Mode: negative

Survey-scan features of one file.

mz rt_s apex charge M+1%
158.882 1007 1.5e1 - -
265.143 1007 1.2e1 - -
164.889 1007 1.2e1 - -
809.609 1007 8.1e0 - -
259.811 1007 5.1e0 - -
126.899 1008 2.0e1 - -
283.772 1008 1.2e1 - -
132.988 1008 7.1e0 - -
325.173 1009 2.6e1 - -
218.976 1009 8.1e0 - -
808.609 1010 1.7e1 - -
238.861 1010 7.1e0 - -
230.982 1010 7.1e0 - -
485.270 1011 3.0e1 - -
927.177 1011 1.4e1 - -
811.151 1012 9.7e0 - -
222.834 1012 8.9e0 - -
362.704 1012 7.1e0 - -
1002.217 1013 9.1e0 - -
159.885 1014 2.0e1 - -
339.179 1014 1.2e1 - -
685.164 1014 1.1e1 - -
457.287 1014 1.1e1 - -
235.811 1014 6.1e0 - -
501.128 1015 1.9e1 - -
270.769 1015 1.5e1 - -
114.929 1015 1.3e1 - -
428.985 1015 6.7e0 - -
121.028 1016 4.1e0 - -
169.868 1017 2.2e1 - -
234.808 1017 1.9e1 - -
162.887 1018 2.7e1 - -
714.148 1018 2.0e1 - -
164.891 1018 1.3e1 - -
178.833 1019 2.5e1 - -
218.813 1019 1.4e1 - -
568.944 1019 1.0e1 - -
222.828 1019 9.1e0 - -
143.892 1019 7.1e0 - -
146.893 1020 1.2e1 - -
259.807 1020 6.1e0 - -
184.857 1021 2.5e1 - -
478.974 1021 5.6e0 - -
949.157 1021 5.1e0 - -
188.880 1021 4.1e0 - -
789.195 1022 1.9e1 - -
113.986 1022 8.1e0 - -
637.124 1023 2.4e1 - -
135.892 1023 1.3e1 - -
132.917 1024 1.7e1 - -
423.293 1024 1.0e1 - -
258.968 1025 2.9e1 - -
218.821 1025 1.5e1 - -
125.923 1025 1.2e1 - -
638.118 1025 9.9e0 - -
118.924 1026 1.9e1 - -
792.184 1026 1.0e1 - -
145.914 1026 9.1e0 - -
164.885 1027 1.3e1 - -
344.875 1027 1.0e1 - -
146.954 1027 8.4e0 - -
790.180 1028 1.4e1 - -
169.979 1030 2.7e1 - -
130.985 1030 1.7e1 - -
397.207 1030 1.3e1 - -
161.904 1030 9.1e0 - -
640.469 1030 5.1e0 - -
594.136 1031 2.5e1 - -
167.871 1031 1.6e1 - -
383.697 1031 1.3e1 - -
146.890 1031 8.5e0 - -
286.987 1032 9.2e0 - -
222.832 1032 9.1e0 - -
156.889 1033 1.5e1 - -
325.176 1033 1.3e1 - -
609.139 1033 8.1e0 - -
692.522 1034 2.4e1 - -
184.857 1034 2.1e1 - -
202.852 1034 1.6e1 - -
230.977 1034 1.1e1 - -
126.901 1035 2.3e1 - -
160.886 1035 1.8e1 - -
791.187 1035 1.1e1 - -
185.854 1035 7.7e0 - -
736.141 1035 7.1e0 - -
681.500 1036 2.3e1 - -
114.931 1036 1.3e1 - -
795.552 1036 9.1e0 - -
228.844 1036 9.1e0 - -
311.161 1036 8.5e0 - -
197.843 1037 8.9e0 - -
146.895 1038 1.0e1 - -
646.491 1038 8.1e0 - -
695.509 1039 1.7e1 - -
156.891 1039 1.3e1 - -
685.158 1039 1.1e1 - -
190.883 1039 9.1e0 - -
230.981 1039 8.9e0 - -
116.184 1039 8.1e0 - -
686.164 1039 8.1e0 - -
167.872 1040 2.1e1 - -
822.587 1040 1.2e1 - -
486.275 1040 1.2e1 - -
160.882 1041 2.2e1 - -
142.882 1041 1.6e1 - -
169.869 1042 1.8e1 - -
518.946 1042 8.1e0 - -
144.880 1043 2.5e1 - -
144.918 1043 2.0e1 - -
709.541 1043 1.4e1 - -
1002.228 1043 1.3e1 - -
130.991 1043 1.1e1 - -
136.885 1043 1.0e1 - -
320.702 1043 1.0e1 - -
692.512 1044 1.9e1 - -
693.534 1044 9.1e0 - -
763.544 1045 2.3e1 - -
176.837 1045 1.8e1 - -
809.606 1045 1.1e1 - -
218.979 1045 1.0e1 - -
368.956 1046 1.5e1 - -
234.807 1046 1.3e1 - -
502.119 1046 1.3e1 - -
268.987 1046 1.1e1 - -
146.957 1046 1.0e1 - -
426.091 1046 1.0e1 - -
761.577 1046 1.0e1 - -
180.832 1047 1.6e1 - -
198.857 1047 1.3e1 - -
168.983 1047 1.1e1 - -
309.167 1047 1.0e1 - -
178.837 1048 2.7e1 - -
501.123 1048 1.9e1 - -
164.889 1048 1.3e1 - -
246.818 1048 6.1e0 - -
102.929 1049 1.5e1 - -
113.984 1049 1.1e1 - -
735.139 1049 1.0e1 1 59
717.545 1049 9.1e0 - -
425.087 1050 2.6e1 - -
142.880 1050 1.3e1 - -
136.888 1050 1.2e1 - -
809.005 1050 3.9e0 - -
947.171 1051 2.1e1 - -
761.590 1051 1.9e1 - -
162.887 1052 2.9e1 - -
696.523 1052 1.8e1 - -
638.128 1052 1.5e1 - -
1001.213 1052 1.5e1 - -
286.980 1052 8.1e0 - -
714.152 1053 2.6e1 - -
594.151 1053 2.2e1 - -
486.260 1053 1.4e1 - -
806.173 1053 1.3e1 - -
196.996 1053 8.1e0 - -
480.981 1053 6.1e0 - -
160.888 1054 2.1e1 - -
451.352 1054 1.5e1 - -
775.603 1054 8.1e0 - -
219.973 1055 2.8e1 - -
118.921 1055 1.8e1 - -
441.243 1056 2.8e1 - -
637.124 1056 2.4e1 - -
368.963 1056 1.6e1 - -
224.989 1057 1.2e1 - -
132.918 1058 1.2e1 - -
605.866 1060 1.5e1 - -
265.939 1061 1.4e1 - -
761.616 1061 1.0e1 - -
258.971 1062 2.8e1 - -
626.851 1062 2.2e1 - -
259.801 1062 1.6e1 - -
102.954 1062 1.5e1 - -
360.704 1062 1.3e1 - -
157.004 1063 2.8e1 - -
789.178 1063 2.8e1 - -
129.971 1063 2.6e1 - -
333.924 1063 1.6e1 - -
468.878 1064 2.8e1 - -
756.789 1064 1.7e1 - -
620.820 1065 1.8e1 - -
145.893 1074 2.5e1 - -
318.741 1075 2.7e1 - -
145.891 1078 3.0e1 - -
257.822 1078 2.3e1 - -
214.817 1080 2.6e1 - -
738.453 1083 3.0e1 - -
397.690 1084 3.0e1 - -
768.417 1084 2.9e1 - -
618.536 1084 2.8e1 - -
573.550 1084 2.7e1 - -
800.366 1084 2.6e1 - -
575.547 1085 3.0e1 - -
644.539 1086 3.0e1 - -
192.880 1086 2.8e1 - -
391.692 1086 2.7e1 - -
682.463 1086 2.4e1 - -
247.802 1086 2.1e1 - -
526.591 1087 3.0e1 - -
212.823 1087 2.6e1 - -
394.815 1087 2.5e1 - -
501.593 1088 3.0e1 - -
352.837 1088 2.4e1 - -
623.540 1089 2.9e1 - -
674.545 1089 2.9e1 - -
651.490 1090 2.3e1 - -
690.464 1090 2.1e1 - -
635.519 1091 2.8e1 - -
186.884 1091 1.5e1 - -
640.502 1092 2.2e1 - -
190.919 1094 2.4e1 - -
215.816 1094 2.2e1 - -
392.815 1095 2.9e1 - -
500.590 1095 2.8e1 - -
621.554 1096 2.6e1 - -
579.549 1096 2.4e1 - -
370.720 1096 2.1e1 - -
480.664 1097 2.9e1 - -
434.657 1097 2.7e1 - -
440.656 1097 2.6e1 - -
660.479 1098 2.5e1 - -
214.817 1099 2.0e1 - -
340.838 1099 1.7e1 - -
454.655 1100 2.9e1 - -
633.547 1100 1.8e1 - -
419.680 1101 2.8e1 - -
460.672 1101 2.0e1 - -
388.810 1101 1.8e1 - -
431.648 1102 2.8e1 - -
436.658 1102 2.7e1 - -
394.819 1102 2.5e1 - -
513.587 1102 2.0e1 - -
681.480 1102 1.7e1 - -
163.886 1103 2.6e1 - -
216.821 1104 2.4e1 - -
145.892 1104 2.2e1 - -
243.851 1104 2.0e1 - -
681.576 1104 1.6e1 - -
186.881 1104 1.6e1 - -
465.681 1104 1.3e1 - -
399.696 1105 2.2e1 - -
514.614 1106 2.6e1 - -
740.455 1106 1.6e1 - -
163.883 1107 2.4e1 - -
599.548 1108 2.8e1 - -
438.659 1108 2.5e1 - -
747.474 1108 2.4e1 - -
673.570 1108 2.0e1 - -
244.855 1109 2.3e1 - -
456.658 1109 1.9e1 - -
247.928 1110 2.8e1 - -
437.653 1110 2.8e1 - -
309.773 1110 2.7e1 - -
455.658 1110 2.1e1 - -
563.635 1110 1.5e1 - -
676.511 1111 2.1e1 - -
555.588 1111 2.1e1 - -
220.820 1112 2.7e1 - -
404.691 1112 2.5e1 - -
457.653 1112 1.7e1 - -
453.668 1113 3.0e1 - -
445.663 1113 2.8e1 - -
431.639 1113 2.2e1 - -
270.782 1113 1.8e1 - -
533.695 1113 1.8e1 - -
344.836 1113 1.5e1 - -
436.666 1114 2.9e1 - -
312.776 1114 2.2e1 - -
602.621 1114 2.1e1 - -
559.627 1114 1.5e1 - -
595.559 1115 2.3e1 - -
102.940 1115 2.2e1 - -
217.820 1115 2.1e1 - -
244.849 1115 1.9e1 - -
386.717 1115 1.7e1 - -
680.478 1115 1.5e1 - -
392.690 1115 1.3e1 - -
379.686 1116 1.9e1 - -
544.582 1116 1.5e1 - -
637.570 1117 2.6e1 - -
448.665 1118 2.9e1 - -
505.588 1118 2.2e1 - -
188.877 1118 2.0e1 - -
462.666 1118 2.0e1 - -
103.915 1118 1.0e1 - -
186.880 1118 1.0e1 - -
312.766 1119 1.7e1 - -
145.892 1120 1.8e1 - -
686.548 1120 1.3e1 - -
512.599 1121 2.0e1 - -
274.791 1121 1.7e1 - -
322.744 1122 1.9e1 - -
148.894 1122 1.7e1 - -
433.646 1123 2.5e1 - -
440.678 1123 2.0e1 - -
142.893 1123 1.9e1 - -
377.698 1124 2.3e1 - -
671.522 1124 2.0e1 - -
735.461 1124 1.7e1 - -
375.692 1124 1.3e1 - -
394.810 1125 2.6e1 - -
166.885 1125 1.9e1 - -
390.811 1126 2.7e1 - -
216.823 1126 1.9e1 - -
275.783 1126 1.4e1 - -
308.867 1126 1.4e1 - -
545.580 1126 9.1e0 - -
463.637 1127 1.6e1 - -
238.860 1129 2.3e1 - -
500.598 1130 2.1e1 - -
594.531 1130 1.9e1 - -
218.816 1130 1.8e1 - -
321.746 1130 1.8e1 - -
429.785 1131 2.0e1 - -
270.856 1131 1.6e1 - -
449.662 1132 2.6e1 - -
526.624 1132 2.1e1 - -
259.815 1132 1.9e1 - -
243.846 1132 1.7e1 - -
216.817 1133 1.9e1 - -
629.546 1133 1.6e1 - -
189.879 1133 1.1e1 - -
220.819 1134 2.9e1 - -
559.622 1134 1.8e1 - -
530.675 1134 1.7e1 - -
187.879 1134 1.6e1 - -
405.699 1134 1.4e1 - -
540.702 1135 2.2e1 - -
296.779 1135 2.1e1 - -
387.783 1135 1.8e1 - -
449.749 1135 1.8e1 - -
546.577 1135 1.7e1 - -
237.863 1135 1.4e1 - -
361.706 1136 2.8e1 - -
454.662 1136 2.8e1 - -
587.557 1136 1.8e1 - -
218.823 1137 1.7e1 - -
217.820 1138 1.8e1 - -
394.807 1139 2.7e1 - -
340.843 1139 1.7e1 - -
482.657 1139 1.6e1 - -
309.776 1140 2.2e1 - -
404.696 1140 2.1e1 - -
316.778 1140 1.7e1 - -
163.879 1140 1.3e1 - -
444.662 1141 2.7e1 - -
506.596 1141 2.3e1 - -
148.894 1141 1.7e1 - -
530.624 1141 1.3e1 - -
258.823 1141 1.1e1 - -
312.778 1142 2.2e1 - -
357.709 1142 2.1e1 - -
190.876 1142 2.0e1 - -
366.716 1143 2.9e1 - -
140.893 1143 2.3e1 - -
455.654 1143 1.9e1 - -
441.664 1143 1.8e1 - -
236.864 1143 1.6e1 - -
187.885 1143 1.6e1 - -
188.878 1143 1.6e1 - -
166.882 1143 1.6e1 - -
459.655 1143 1.5e1 - -
377.692 1144 1.9e1 - -
262.813 1144 1.5e1 - -
166.887 1145 1.8e1 - -
623.538 1145 1.3e1 - -
507.603 1146 2.4e1 - -
359.700 1146 2.3e1 - -
578.528 1146 1.2e1 - -
246.848 1147 2.4e1 - -
312.772 1147 2.0e1 - -
436.661 1147 1.9e1 - -
270.780 1147 1.4e1 - -
400.702 1147 1.2e1 - -
240.861 1148 3.0e1 - -
396.802 1148 2.6e1 - -
272.786 1149 2.3e1 - -
242.853 1149 2.1e1 - -
593.562 1149 1.7e1 - -
273.781 1149 1.7e1 - -
276.790 1150 1.8e1 - -
531.692 1150 1.8e1 - -
322.736 1150 1.6e1 - -
222.819 1151 1.3e1 - -
593.544 1152 2.1e1 - -
357.698 1152 1.9e1 - -
146.927 1152 1.7e1 - -
392.817 1153 2.8e1 - -
433.655 1153 1.6e1 - -
340.848 1153 1.5e1 - -
274.785 1153 1.2e1 - -
368.716 1154 2.0e1 - -
186.878 1154 1.3e1 - -
417.673 1154 1.3e1 - -
184.882 1155 1.8e1 - -
506.587 1155 1.7e1 - -
522.600 1155 1.5e1 - -
142.888 1157 1.6e1 - -
344.844 1157 1.6e1 - -
443.668 1158 1.9e1 - -
554.597 1158 1.6e1 - -
475.658 1158 1.5e1 - -
180.851 1158 1.1e1 - -
270.857 1159 1.8e1 - -
438.667 1160 1.8e1 - -
436.667 1162 2.1e1 - -
591.544 1163 1.6e1 - -
604.562 1163 1.1e1 - -
390.812 1164 2.6e1 - -
734.473 1164 1.0e1 - -
